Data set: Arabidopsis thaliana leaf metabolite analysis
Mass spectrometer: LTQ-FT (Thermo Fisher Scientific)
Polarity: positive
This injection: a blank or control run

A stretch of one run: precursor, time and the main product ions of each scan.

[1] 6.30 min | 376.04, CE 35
307.98 999
309.01 104

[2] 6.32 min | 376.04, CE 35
307.92 999
308.93 116

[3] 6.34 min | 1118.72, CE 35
1101.52 999
1100.85 155
1043.35 48

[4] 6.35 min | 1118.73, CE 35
1101.45 999
1100.31 58
1080.81 44

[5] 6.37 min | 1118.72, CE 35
1101.52 999
1100.83 220
1043.17 62
1082.82 50

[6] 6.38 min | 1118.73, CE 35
1101.46 999
1071.26 41

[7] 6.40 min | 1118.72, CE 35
1101.43 999
1099.25 75

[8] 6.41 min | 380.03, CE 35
312.01 999
310.01 704
311.12 508
313.00 106

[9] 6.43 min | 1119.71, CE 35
1101.41 999
1102.52 57

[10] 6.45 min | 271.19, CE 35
242.03 999
253.21 487
204.02 394
229.02 349
206.08 326
271.14 310
230.99 270
230.07 260
243.89 201
225.22 195
227.21 150
250.64 129
254.22 126
255.35 119
242.97 101
147.16 99
169.07 96
248.04 92
189.15 92
252.13 90
226.12 81
215.28 81
168.23 77
214.24 76
211.07 63
239.98 60
145.21 59
127.10 57
246.80 53
224.22 45
163.30 42
259.96 42

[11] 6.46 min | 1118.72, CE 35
1101.41 999
1098.45 70
1100.74 54
1099.31 54
1090.45 42

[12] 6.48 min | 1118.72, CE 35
1101.54 999
1100.62 113
1087.25 58
665.34 46
1099.24 44

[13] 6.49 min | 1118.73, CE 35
1101.35 999
1043.54 41

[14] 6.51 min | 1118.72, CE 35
1101.36 999

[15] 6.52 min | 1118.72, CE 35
1101.50 999
1100.76 102
1071.48 41

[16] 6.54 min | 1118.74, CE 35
1101.50 999
1043.36 54
1100.26 45

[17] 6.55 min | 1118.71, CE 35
1101.48 999
1043.23 57
1100.17 56

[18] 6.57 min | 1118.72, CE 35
1101.53 999

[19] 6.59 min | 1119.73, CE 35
1101.45 999
1102.42 43

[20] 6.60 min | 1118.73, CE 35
1101.48 999

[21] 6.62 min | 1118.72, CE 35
1101.45 999
1100.81 102
1043.44 58

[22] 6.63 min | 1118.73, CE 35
1101.56 999
1100.86 111
1080.63 46

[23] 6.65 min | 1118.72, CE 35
1101.41 999
1100.69 55

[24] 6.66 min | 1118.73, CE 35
1101.55 999
1100.88 95

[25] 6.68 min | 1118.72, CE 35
1101.49 999
1100.71 72
1043.35 48

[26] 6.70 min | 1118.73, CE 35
1101.37 999
1043.52 53

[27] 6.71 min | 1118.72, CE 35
1101.53 999
1100.79 148
1043.15 44
665.66 44

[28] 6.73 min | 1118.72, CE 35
1101.54 999
1100.75 76

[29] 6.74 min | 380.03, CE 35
311.94 999
311.14 584
310.03 412
313.01 140

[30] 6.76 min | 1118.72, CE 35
1101.59 999
1100.82 210

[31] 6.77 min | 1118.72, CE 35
1101.44 999

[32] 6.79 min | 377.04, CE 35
307.97 999
310.00 822
309.23 195

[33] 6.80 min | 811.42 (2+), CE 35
736.98 999
736.29 862
680.03 632
788.19 339
1164.55 227
722.67 191
1165.52 163
666.02 159
681.01 126
801.71 116
737.95 111
1065.45 109
1221.48 75
666.99 63
793.04 62
1222.53 59
1066.56 56
994.49 55
794.06 54
1166.63 50
727.75 46
308.23 42

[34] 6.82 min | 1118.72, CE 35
1101.47 999
1100.85 264
1043.49 72
1071.87 46

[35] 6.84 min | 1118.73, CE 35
1101.48 999
1100.86 177

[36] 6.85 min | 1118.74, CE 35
1101.39 999

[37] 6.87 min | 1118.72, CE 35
1101.57 999
1100.94 213
1043.54 65
1100.00 55

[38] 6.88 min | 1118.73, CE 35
1101.40 999

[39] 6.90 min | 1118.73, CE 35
1101.48 999

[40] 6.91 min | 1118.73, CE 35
1101.43 999
1100.67 48
